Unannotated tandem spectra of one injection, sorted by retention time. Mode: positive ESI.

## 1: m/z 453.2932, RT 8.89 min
- 133.0862 1226
- 144.0786 652
- 333.1839 961
- 437.2256 819
- 450.7824 1010
- 453.2915 10000

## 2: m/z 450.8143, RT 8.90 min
- 144.0740 5122
- 166.0865 4761
- 177.1126 10000
- 289.1609 4839
- 419.2268 4761

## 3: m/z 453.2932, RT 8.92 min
- 289.1662 1023
- 369.2996 879
- 370.3036 944
- 377.2149 987
- 450.7878 894
- 453.2913 10000

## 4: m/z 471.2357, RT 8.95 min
- 142.9387 997
- 177.1073 422
- 391.2787 852
- 471.2357 10000

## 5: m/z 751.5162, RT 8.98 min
- 751.5162 10000

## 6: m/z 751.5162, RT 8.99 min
- 133.0903 164
- 751.5154 10000

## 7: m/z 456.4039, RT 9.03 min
- 337.3104 10000
- 338.3123 3191
- 339.3211 466
- 456.4082 1444

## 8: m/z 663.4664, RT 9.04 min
- 663.4658 10000

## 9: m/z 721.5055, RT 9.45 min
- 283.2612 361
- 721.5065 10000

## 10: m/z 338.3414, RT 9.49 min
- 109.0993 823
- 152.1057 905
- 164.1070 552
- 195.0905 1031
- 224.1278 10000
- 225.1314 2974
- 226.1396 701
- 336.2534 5586

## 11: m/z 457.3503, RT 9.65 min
- 325.3055 56
- 339.3247 1897
- 340.3291 360
- 341.3318 99
- 455.3476 55
- 457.3501 10000

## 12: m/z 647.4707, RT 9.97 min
- 311.2953 145
- 647.4703 10000

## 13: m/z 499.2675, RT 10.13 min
- 142.9393 1948
- 419.3098 572
- 420.3088 224
- 497.3483 229
- 499.2679 10000

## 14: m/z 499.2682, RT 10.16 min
- 142.9396 1564
- 419.3118 707
- 496.3275 474
- 496.8300 543
- 497.3594 505
- 499.2659 10000

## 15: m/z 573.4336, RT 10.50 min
- 571.4031 484
- 573.4338 10000

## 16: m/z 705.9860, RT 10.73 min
- 133.0853 3162
- 144.0766 4326
- 177.1120 10000
- 188.1024 2900
- 210.1152 2876
- 221.1400 2720
- 333.1897 2927
- 507.2741 3730

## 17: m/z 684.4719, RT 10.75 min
- 133.0865 10000
- 144.0761 2537
- 166.0915 5894
- 177.1122 5547

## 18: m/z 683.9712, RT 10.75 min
- 124.0796 3247
- 133.0859 10000
- 144.0768 3530
- 155.0986 5566
- 166.0892 4976
- 177.1142 5239
- 188.1002 3032
- 210.1178 4360
- 221.1352 3862
- 232.1258 3318
- 333.1886 3672
- 377.2122 4456
- 529.3625 3508

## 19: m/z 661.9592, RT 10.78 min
- 133.0856 7026
- 144.0772 5874
- 177.1131 10000
- 178.1178 3230
- 188.1014 3279
- 221.1348 2571
- 377.2112 4905
- 523.2736 2900

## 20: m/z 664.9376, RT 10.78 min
- 133.0859 1462
- 144.0744 614
- 166.0917 831
- 177.1105 818
- 188.1054 818
- 283.2635 1047
- 289.1606 641
- 309.2761 517
- 377.2132 694
- 664.9390 10000

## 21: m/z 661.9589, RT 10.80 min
- 133.0861 9556
- 144.0771 8491
- 166.0917 8906
- 177.1155 10000
- 210.1160 5718
- 221.1409 9487
- 341.3432 3665
- 375.1975 3767
- 377.2160 7124
- 657.3637 5034
- 659.4675 7261

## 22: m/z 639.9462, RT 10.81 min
- 133.0869 5430
- 166.0890 6147
- 177.1143 10000
- 188.1025 4521
- 210.1182 2632
- 221.1358 5312
- 375.2059 3015
- 377.2209 6362
- 421.2394 2776
- 457.3265 3420

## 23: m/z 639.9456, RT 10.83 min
- 133.0872 7837
- 144.0781 9136
- 166.0880 2847
- 177.1135 10000
- 188.1008 4602
- 210.1152 2598
- 232.1274 2620
- 309.1900 2391
- 333.1883 4783
- 377.2106 3826
- 419.2285 2460
- 557.4039 4487

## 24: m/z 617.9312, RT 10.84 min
- 133.0856 6157
- 144.0758 8281
- 146.0878 2374
- 155.0982 3647
- 166.0912 5620
- 175.0975 2162
- 177.1116 8418
- 188.1032 3630
- 221.1376 3438
- 265.1675 2124
- 377.2169 3630
- 421.2367 3438
- 569.3027 2433
- 615.4449 10000

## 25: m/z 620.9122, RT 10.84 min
- 133.0850 510
- 144.0765 844
- 177.1109 877
- 289.1629 548
- 620.9118 10000

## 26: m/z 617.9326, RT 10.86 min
- 133.0858 10000
- 144.0765 4150
- 166.0896 2693
- 177.1122 6152
- 188.1014 3850
- 210.1172 1639
- 221.1364 2903
- 289.1612 1624
- 333.1895 2151
- 377.2143 3970
- 419.2304 1775
- 421.2421 3098
- 422.2449 1880
- 569.3137 2737
- 613.3353 2166
- 615.4362 6963

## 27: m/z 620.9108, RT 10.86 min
- 133.0837 714
- 134.0885 324
- 144.0783 572
- 166.0914 502
- 177.1110 500
- 333.1875 492
- 377.2123 316
- 620.9119 10000

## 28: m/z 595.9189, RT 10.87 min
- 133.0859 10000
- 144.0763 3447
- 166.0879 3418
- 177.1099 7568
- 188.1068 3586
- 221.1392 6157
- 333.1881 4097
- 377.2120 5059
- 457.3137 3474

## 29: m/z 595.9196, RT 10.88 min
- 102.0655 2181
- 133.0859 10000
- 144.0771 6353
- 166.0897 6108
- 177.1126 8833
- 188.1030 2217
- 199.0969 1973
- 221.1387 3105
- 333.1810 3735
- 377.2157 4485
- 421.2336 2600
- 463.2540 2549
- 481.2689 2269
- 513.3708 2461
- 569.3119 2181

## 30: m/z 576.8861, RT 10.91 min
- 133.0835 1548
- 144.0776 1393
- 378.2043 855
- 576.8862 10000

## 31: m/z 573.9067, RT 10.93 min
- 133.0854 10000
- 144.0777 8755
- 166.0881 7637
- 177.1128 5879
- 188.1014 6963
- 333.1851 5176
- 377.2215 3931
- 421.2375 7764
- 525.2833 3386
- 569.3126 8979
- 571.4083 4536

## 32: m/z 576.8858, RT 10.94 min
- 133.0891 993
- 166.0896 985
- 177.1147 1347
- 221.1352 985
- 377.2175 1453
- 570.3295 1158
- 576.8846 10000

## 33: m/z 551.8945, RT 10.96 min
- 133.0849 7056
- 144.0772 10000
- 155.0995 3635
- 166.0925 4924
- 177.1131 8516
- 188.1012 5073
- 199.1248 3140
- 221.1356 3850
- 289.1623 2603
- 333.1859 2817
- 375.2010 2301
- 377.2154 6108
- 525.2874 4106

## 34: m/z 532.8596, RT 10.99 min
- 133.0853 1472
- 144.0777 866
- 333.1812 746
- 532.8617 10000

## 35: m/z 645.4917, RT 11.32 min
- 645.4902 10000

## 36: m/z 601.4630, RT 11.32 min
- 601.4649 10000

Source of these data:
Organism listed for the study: Homo sapiens
Instrument: maXis
Material: child mattress dust
Health: no asthma
Dataset: Mattress Dust
